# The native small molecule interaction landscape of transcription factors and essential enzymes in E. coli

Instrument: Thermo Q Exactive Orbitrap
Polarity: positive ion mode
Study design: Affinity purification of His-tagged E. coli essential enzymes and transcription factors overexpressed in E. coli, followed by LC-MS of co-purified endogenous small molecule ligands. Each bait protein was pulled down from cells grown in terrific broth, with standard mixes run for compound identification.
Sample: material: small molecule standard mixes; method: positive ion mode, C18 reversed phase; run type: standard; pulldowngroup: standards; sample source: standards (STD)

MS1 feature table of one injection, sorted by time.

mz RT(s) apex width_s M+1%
154.908 27 4.3e4 4 -
305.157 27 3.5e4 9 -
251.914 27 1.4e4 7 -
160.181 29 1.4e5 7 -
210.085 29 1.2e5 5 -
570.713 29 5.5e4 19 -
201.024 29 2.1e4 15 -
183.912 29 2.0e4 14 -
236.991 29 1.8e4 8 -
268.960 32 1.9e5 6 -
354.958 32 1.6e5 6 -
239.966 32 1.5e5 5 -
332.883 32 1.5e5 7 -
267.974 32 1.5e5 5 -
415.899 32 1.4e5 6 -
168.484 32 1.4e5 4 -
230.965 32 1.4e5 4 -
351.940 32 1.4e5 6 -
175.959 32 1.3e5 10 -
284.956 32 1.2e5 3 -
350.893 32 1.2e5 7 -
179.936 32 1.2e5 4 -
336.974 32 1.2e5 6 -
322.897 32 1.2e5 10 -
158.956 32 1.1e5 4 -
237.973 32 1.1e5 4 -
183.496 32 1.1e5 4 -
186.953 32 1.0e5 5 -
372.969 32 9.9e4 7 -
218.482 32 9.7e4 8 -
171.904 32 9.3e4 6 -
226.970 32 8.9e4 4 -
265.952 32 8.8e4 9 -
185.973 32 8.8e4 5 -
232.959 32 8.5e4 4 -
323.869 32 8.2e4 10 -
314.883 32 7.8e4 8 -
230.917 32 7.7e4 6 -
390.866 32 7.7e4 11 -
198.939 32 7.4e4 5 -
247.963 32 7.4e4 6 -
281.900 32 7.0e4 5 -
291.440 32 6.8e4 4 -
165.489 32 6.8e4 5 -
275.000 32 6.7e4 6 -
238.062 32 6.6e4 6 -
268.886 32 6.6e4 7 -
210.964 32 6.6e4 16 -
154.510 32 6.6e4 4 -
220.949 32 6.4e4 9 -
338.875 32 6.4e4 7 -
308.882 32 6.0e4 11 -
323.888 32 5.8e4 6 -
338.970 32 5.8e4 5 -
322.986 32 5.6e4 8 -
388.904 32 5.3e4 7 -
334.881 32 3.9e4 8 -
348.071 32 3.8e4 93 -
343.888 32 3.4e4 9 -
201.991 32 3.3e4 11 -
303.023 32 3.1e4 5 -
428.907 32 1.9e5 5 -
245.934 32 1.9e5 6 -
355.895 32 1.9e5 10 -
161.944 32 1.9e5 5 -
218.013 32 1.8e5 7 -
247.931 32 1.7e5 7 -
263.934 32 1.7e5 5 -
414.890 32 1.6e5 6 -
186.943 32 1.6e5 5 -
238.960 32 1.6e5 14 -
194.117 32 1.5e5 6 -
181.915 32 1.5e5 4 -
153.495 32 1.5e5 5 -
206.962 32 1.4e5 5 -
250.924 32 1.4e5 7 -
307.874 32 1.4e5 5 -
168.020 32 1.3e5 5 -
182.944 32 1.3e5 4 -
344.884 32 1.3e5 4 -
325.934 32 1.2e5 8 -
188.925 32 1.2e5 11 -
291.929 32 1.2e5 4 -
184.940 32 1.2e5 7 -
230.960 32 1.2e5 6 -
281.989 32 1.1e5 6 -
199.004 32 1.1e5 6 -
400.911 32 1.1e5 5 -
217.955 32 1.1e5 8 -
354.887 32 1.1e5 9 -
176.008 32 1.1e5 5 -
190.499 32 1.0e5 5 -
250.928 32 9.8e4 4 -
175.493 32 9.7e4 5 -
155.891 32 9.5e4 6 -
279.946 32 9.3e4 7 -
383.911 32 8.7e4 6 -
328.890 32 8.7e4 5 -
190.985 32 8.7e4 9 -
166.134 32 8.4e4 5 -
312.876 32 8.3e4 11 -
166.922 32 8.1e4 6 -
342.905 32 7.8e4 6 -
167.920 32 7.5e4 5 -
156.989 32 7.3e4 4 -
261.979 32 7.1e4 8 -
236.061 32 6.7e4 5 -
499.810 32 6.5e4 6 -
382.919 32 6.4e4 12 -
326.945 32 6.4e4 8 -
314.847 32 6.1e4 16 -
478.814 32 6.1e4 6 -
456.976 32 6.1e4 5 -
316.939 32 6.0e4 6 -
300.975 32 5.8e4 18 -
317.909 32 5.4e4 13 -
175.973 32 5.4e4 5 -
457.848 32 5.1e4 17 -
327.883 32 5.0e4 5 -
181.969 32 4.9e4 8 -
174.974 32 4.8e4 6 -
305.438 32 4.7e4 4 -
181.997 32 4.5e4 4 -
305.934 32 4.5e4 5 -
328.872 32 4.1e4 12 -
382.833 32 4.1e4 9 -
243.972 32 4.0e4 9 -
389.902 32 4.0e4 6 -
356.954 32 3.8e4 4 -
274.902 32 3.8e4 6 -
235.977 32 3.8e4 4 -
330.842 32 3.3e4 8 -
319.001 34 1.7e5 10 -
273.999 34 1.5e5 8 -
233.026 34 1.5e5 8 -
182.977 34 1.3e5 8 -
273.950 34 1.2e5 6 -
326.891 34 1.1e5 16 -
264.953 34 1.1e5 7 -
250.988 34 1.1e5 6 -
259.024 34 1.0e5 7 -
278.921 34 9.5e4 7 -
241.936 34 9.2e4 8 -
206.969 34 8.5e4 11 -
406.886 34 8.4e4 6 -
396.856 34 8.3e4 7 -
226.010 34 7.9e4 10 -
261.954 34 7.5e4 9 -
172.467 34 7.4e4 7 -
202.454 34 7.2e4 7 -
288.926 34 6.6e4 10 -
326.877 34 6.5e4 7 -
216.207 34 5.7e4 6 -
203.975 34 5.6e4 10 -
333.977 34 5.5e4 7 -
204.449 34 5.5e4 6 -
345.866 34 5.4e4 15 -
306.984 34 5.3e4 8 -
295.991 34 4.9e4 9 -
331.850 34 4.6e4 13 -
309.889 34 4.3e4 9 -
200.943 34 4.0e4 8 -
337.960 34 3.9e4 5 -
268.444 34 3.9e4 6 -
240.957 34 3.9e4 6 -
257.987 34 3.9e4 8 -
609.814 34 3.8e4 50 -
329.899 34 3.2e4 8 -
174.197 34 3.2e4 7 -
320.997 34 2.9e4 9 -
251.975 34 1.6e5 17 -
176.967 34 1.3e5 11 -
227.007 34 1.1e5 9 -
376.896 34 9.8e4 7 -
375.882 34 9.7e4 9 -
389.326 34 7.3e4 16 -
262.191 34 7.1e4 4 -
200.999 34 5.7e4 7 -
384.830 34 4.1e4 6 -
341.062 35 1.4e5 5 -
219.465 35 1.4e5 9 -
261.021 35 1.0e5 12 -
311.889 35 6.5e4 9 -
269.427 35 5.7e4 8 -
405.888 35 5.2e4 10 -
364.908 35 4.0e4 4 -
305.056 35 3.8e4 5 -
293.082 35 3.8e4 5 -
282.921 35 3.0e4 6 -
374.896 36 1.9e5 11 -
207.969 36 1.9e5 16 -
164.120 36 1.9e5 7 -
296.881 36 1.6e5 11 -
441.803 36 1.6e5 11 -
163.959 36 1.4e5 11 -
303.058 36 1.2e5 7 -
159.007 36 1.0e5 19 -
412.850 36 8.9e4 15 -
391.864 36 7.7e4 11 -
304.988 36 6.1e4 9 -
429.853 36 6.0e4 14 -
314.892 36 5.1e4 10 -
311.918 36 5.1e4 17 -
283.933 36 4.8e4 11 -
395.860 36 3.9e4 5 -
300.942 36 3.7e4 6 -
293.878 36 3.5e4 9 -
291.034 36 3.2e4 11 -
472.822 36 3.1e4 10 -
322.881 37 1.8e5 15 -
223.980 37 1.7e5 25 -
182.941 37 1.6e5 12 -
401.893 37 1.3e5 11 -
312.925 37 1.2e5 15 -
323.879 37 1.1e5 15 -
298.947 37 1.1e5 12 -
362.908 37 1.0e5 16 -
486.802 37 9.6e4 16 -
232.996 37 8.3e4 14 -
282.935 37 6.2e4 15 -
235.965 37 5.9e4 18 -
244.973 37 5.0e4 14 -
244.980 37 4.8e4 11 -
239.004 37 4.4e4 14 -
354.924 37 4.4e4 13 -
236.984 37 3.8e4 20 -
439.808 37 3.2e4 11 -
181.011 37 3.0e4 6 -
272.980 37 2.9e4 18 -
195.960 38 1.9e5 29 -
234.988 38 1.6e5 25 -
341.916 38 1.1e5 22 -
200.952 38 1.1e5 31 -
327.900 38 1.0e5 22 -
197.956 38 8.9e4 27 -
152.952 38 7.5e4 24 -
199.022 38 7.0e4 25 -
386.917 38 6.3e4 11 -
332.858 38 5.3e4 35 -
276.910 38 4.8e4 20 -
163.922 38 3.4e4 12 -
263.876 38 3.4e4 32 -
213.001 38 2.9e4 55 -
344.897 38 2.8e4 13 -
175.018 38 2.5e4 41 -
187.002 39 8.4e4 37 -
249.004 39 6.4e4 32 -
159.946 39 5.5e4 46 -
164.970 39 2.9e4 26 -
158.954 39 2.8e4 26 -
195.875 39 2.7e4 71 -
161.039 40 1.9e5 5 -
239.053 40 1.8e5 4 -
268.006 40 1.7e5 4 -
179.118 40 1.6e5 8 -
172.989 40 1.6e5 5 -
189.005 40 1.4e5 5 -
232.003 40 1.4e5 5 -
221.013 40 1.2e5 15 -
189.034 40 1.2e5 4 -
175.028 40 1.1e5 4 -
241.019 40 1.1e5 3 -
368.939 40 1.1e5 4 -
253.042 40 1.1e5 4 -
211.058 40 1.0e5 4 -
356.988 40 1.0e5 3 -
189.992 40 9.6e4 5 -
199.044 40 9.5e4 5 -
271.015 40 9.4e4 3 -
190.003 40 9.1e4 3 -
213.054 40 8.2e4 3 -
204.008 40 7.7e4 5 -
179.049 40 7.2e4 4 -
158.974 40 7.2e4 38 -
245.032 40 6.7e4 4 -
208.003 40 6.7e4 4 -
171.982 40 5.7e4 5 -
180.971 40 5.2e4 4 -
290.926 40 5.0e4 14 -
165.007 40 4.7e4 31 -
236.977 40 3.2e4 80 -
215.034 40 2.6e4 29 -
150.969 40 2.3e4 43 -
311.313 40 2.1e4 26 -
185.042 41 4.0e4 21 -
318.792 41 3.0e4 27 -
248.026 42 1.8e5 4 -
262.003 42 1.8e5 4 -
157.990 42 1.7e5 4 -
217.003 42 1.6e5 4 -
409.929 42 1.3e5 4 -
331.915 42 1.0e5 4 -
291.969 42 1.0e5 5 21
263.001 42 1.0e5 4 -
295.017 42 8.9e4 4 -
277.007 42 8.7e4 4 -
267.995 42 7.9e4 4 -
217.993 42 7.3e4 4 -
225.996 42 7.1e4 5 -
305.002 42 7.1e4 3 -
399.900 42 7.0e4 5 -
244.999 42 6.7e4 4 -
178.066 42 6.1e4 4 -
188.984 42 5.9e4 5 -
182.902 42 4.9e4 39 -
170.013 42 4.7e4 4 -
220.016 42 4.2e4 20 -
180.961 42 3.9e4 45 -
207.876 42 3.7e4 39 -
192.045 42 3.7e4 4 -
320.922 42 3.4e4 7 -
227.994 42 3.3e4 4 -
223.118 42 2.8e4 210 -
219.869 42 2.6e4 47 -
236.878 44 5.0e4 78 -
306.906 44 4.8e4 28 -
196.933 44 3.6e4 61 -
425.865 44 2.5e4 39 -
235.871 44 1.9e4 56 -
249.042 44 1.6e4 79 -
292.202 45 1.2e5 15 15
192.972 45 1.1e5 112 -
363.790 45 4.1e4 30 -
226.923 45 3.2e4 54 -
225.886 45 2.8e4 72 -
278.888 45 2.4e4 26 -
400.801 45 2.2e4 28 -
218.868 46 1.1e5 69 -
441.298 46 2.0e4 37 -
341.879 46 1.9e4 28 -
311.168 46 1.6e4 42 -
218.020 48 4.8e4 17 -
201.865 48 3.8e4 81 -
254.844 48 2.7e4 41 -
191.881 48 2.7e4 65 -
241.216 48 2.4e4 157 -
313.848 48 2.1e4 45 -
202.964 48 1.6e4 66 -
248.901 49 5.1e4 76 -
196.920 49 3.8e4 60 -
286.871 49 3.0e4 34 -
258.863 49 1.6e4 62 -
277.881 49 1.5e4 17 -
202.912 49 1.5e4 95 -
160.953 50 8.8e4 88 -
250.894 50 2.8e4 87 -
324.913 50 1.5e4 22 -
207.986 50 1.3e4 13 -
208.956 50 1.3e4 6 -
295.892 51 1.3e5 78 -
284.894 51 4.5e4 43 -
422.804 51 4.3e4 79 -
408.788 51 4.0e4 54 -
219.876 51 2.8e4 80 -
195.027 51 1.9e4 56 -
213.886 51 1.5e4 68 -
281.912 52 1.9e5 120 -
309.908 52 7.5e4 88 -
209.092 52 6.0e4 4 -
327.863 52 4.5e4 85 -
183.949 52 3.4e4 66 -
295.929 52 3.3e4 27 -
323.916 52 3.2e4 188 -
383.811 52 2.3e4 36 -
290.889 52 1.8e4 56 -
265.874 52 1.5e4 8 -
274.897 53 6.4e4 72 -
232.974 53 3.6e4 9 -
272.917 53 3.0e4 107 -
246.902 53 2.1e4 104 -
209.891 53 2.0e4 69 -
293.896 53 1.8e4 53 -
334.855 53 1.8e4 30 -
198.854 53 1.7e4 102 -
208.883 54 7.5e4 80 -
218.996 54 2.4e4 5 -
345.346 54 2.1e4 75 -
192.976 54 2.0e4 79 -
322.952 54 1.2e4 15 -
189.102 55 9.3e4 8 -
272.855 55 6.5e4 121 -
220.884 55 3.9e4 67 -
180.888 55 3.4e4 77 -
264.910 55 2.5e4 88 -
266.938 55 2.2e4 72 -
250.192 55 1.7e4 5 -
294.956 55 1.6e4 21 -
204.889 55 1.3e4 46 -
176.985 56 5.4e4 93 -
189.978 56 5.0e4 82 -
268.934 56 4.0e4 128 -
272.980 56 1.1e4 9 -
240.939 57 4.0e4 80 -
284.884 57 2.6e4 71 -
296.900 57 2.0e4 39 -
328.901 57 1.4e4 17 -
175.988 57 1.2e4 30 -
161.981 58 1.9e4 78 -
453.860 59 2.5e4 164 -
174.029 59 2.4e4 126 -
